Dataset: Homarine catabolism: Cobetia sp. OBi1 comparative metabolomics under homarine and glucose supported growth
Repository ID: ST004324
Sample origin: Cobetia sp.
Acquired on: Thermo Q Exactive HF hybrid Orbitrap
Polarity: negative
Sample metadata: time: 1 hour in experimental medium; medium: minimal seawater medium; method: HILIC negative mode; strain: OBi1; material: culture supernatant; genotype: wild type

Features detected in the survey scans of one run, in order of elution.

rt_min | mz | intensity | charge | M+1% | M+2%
2.22 | 225.161 | 1.9e5 | - | - | -
2.22 | 201.113 | 1.9e5 | - | - | -
2.22 | 172.097 | 1.4e5 | - | - | -
2.22 | 242.013 | 1.3e5 | - | - | -
2.22 | 155.071 | 1.3e5 | - | - | -
2.22 | 392.110 | 1.1e5 | - | - | -
2.22 | 437.107 | 8.3e4 | - | - | -
2.22 | 111.008 | 6.4e4 | - | - | -
2.22 | 224.038 | 6.2e4 | - | - | -
2.24 | 187.097 | 5.0e5 | - | - | -
2.24 | 151.039 | 3.2e5 | - | - | -
2.24 | 166.081 | 2.4e5 | - | - | -
2.24 | 136.040 | 2.2e5 | - | - | -
2.24 | 251.997 | 2.1e5 | - | - | -
2.24 | 150.055 | 1.9e5 | - | - | -
2.24 | 205.025 | 1.8e5 | - | - | -
2.24 | 189.113 | 1.7e5 | - | - | -
2.24 | 123.044 | 1.6e5 | - | - | -
2.24 | 203.092 | 1.4e5 | - | - | -
2.24 | 113.023 | 1.3e5 | - | - | -
2.24 | 61.017 | 1.2e5 | - | - | -
2.24 | 215.092 | 1.2e5 | - | - | -
2.24 | 175.097 | 1.0e5 | - | - | -
2.24 | 97.065 | 9.9e4 | - | - | -
2.24 | 215.082 | 9.7e4 | - | - | -
2.24 | 170.082 | 8.6e4 | - | - | -
2.24 | 188.093 | 8.4e4 | - | - | -
2.24 | 169.050 | 6.8e4 | - | - | -
2.24 | 80.916 | 6.7e4 | - | - | -
2.25 | 159.066 | 2.6e5 | - | - | -
2.25 | 113.035 | 2.6e5 | - | - | -
2.25 | 189.077 | 2.5e5 | - | - | -
2.25 | 227.129 | 2.0e5 | - | - | -
2.25 | 419.079 | 1.5e5 | - | - | -
2.25 | 187.061 | 1.5e5 | - | - | -
2.25 | 200.093 | 1.5e5 | - | - | -
2.25 | 192.066 | 1.0e5 | - | - | -
2.25 | 213.012 | 8.9e4 | - | - | -
2.25 | 166.050 | 8.6e4 | - | - | -
2.27 | 114.068 | 5.3e5 | - | - | -
2.27 | 229.145 | 4.8e5 | - | - | -
2.27 | 157.991 | 1.9e5 | - | - | -
2.27 | 210.997 | 1.4e5 | - | - | -
2.27 | 497.173 | 1.1e5 | - | - | -
2.27 | 197.009 | 1.1e5 | - | - | -
2.27 | 217.108 | 7.1e4 | - | - | -
2.28 | 85.028 | 5.4e5 | - | - | -
2.28 | 205.017 | 3.7e5 | - | - | -
2.28 | 114.935 | 2.3e5 | - | - | -
2.28 | 153.981 | 1.8e5 | - | - | -
2.28 | 115.003 | 1.0e5 | - | - | -
2.30 | 102.055 | 2.2e5 | - | - | -
2.30 | 61.998 | 2.1e5 | - | - | -
2.30 | 137.035 | 1.9e5 | - | - | -
2.30 | 270.008 | 1.1e5 | - | - | -
2.30 | 239.108 | 9.0e4 | - | - | -
2.31 | 213.023 | 4.0e5 | - | - | -
2.31 | 101.023 | 1.3e5 | - | - | -
2.31 | 448.180 | 9.9e4 | - | - | -
2.31 | 238.089 | 7.1e4 | - | - | -
2.31 | 113.060 | 6.9e4 | - | - | -
2.33 | 169.098 | 1.6e5 | - | - | -
2.33 | 168.050 | 1.4e5 | - | - | -
2.33 | 100.003 | 6.7e4 | - | - | -
2.34 | 154.947 | 4.1e5 | - | - | -
2.34 | 475.191 | 1.7e5 | - | - | -
2.34 | 67.029 | 1.2e5 | - | - | -
2.34 | 200.997 | 7.9e4 | - | - | -
2.36 | 411.057 | 5.3e5 | 1 | 20 | -
2.36 | 259.074 | 3.4e5 | - | - | -
2.36 | 194.906 | 3.4e5 | - | - | -
2.36 | 195.906 | 8.2e4 | - | - | -
2.38 | 337.907 | 3.8e5 | - | - | -
2.38 | 339.905 | 1.7e5 | - | - | -
2.38 | 123.901 | 1.4e5 | - | - | -
2.38 | 94.992 | 1.1e5 | - | - | -
2.38 | 80.011 | 1.0e5 | - | - | -
2.38 | 248.024 | 9.1e4 | - | - | -
2.38 | 136.948 | 8.1e4 | - | - | -
2.38 | 406.903 | 6.2e4 | - | - | -
2.39 | 114.935 | 4.1e5 | - | - | -
2.39 | 116.934 | 2.3e5 | - | - | -
2.41 | 170.061 | 2.4e5 | - | - | -
2.41 | 100.985 | 1.4e5 | - | - | -
2.41 | 93.017 | 6.5e4 | - | - | -
2.41 | 310.903 | 6.0e4 | - | - | -
2.42 | 174.954 | 1.0e5 | - | - | -
2.42 | 227.057 | 9.7e4 | - | - | -
2.42 | 187.062 | 8.0e4 | - | - | -
2.42 | 221.082 | 7.6e4 | - | - | -
2.44 | 84.008 | 2.3e5 | - | - | -
2.44 | 150.066 | 1.9e5 | - | - | -
2.44 | 162.067 | 1.6e5 | - | - | -
2.45 | 132.056 | 5.4e5 | - | - | -
2.45 | 210.059 | 5.3e5 | - | - | -
2.45 | 82.029 | 3.4e5 | - | - | -
2.45 | 136.051 | 3.0e5 | - | - | -
2.45 | 65.997 | 2.3e5 | - | - | -
2.45 | 114.019 | 2.1e5 | - | - | -
2.45 | 88.003 | 1.8e5 | - | - | -
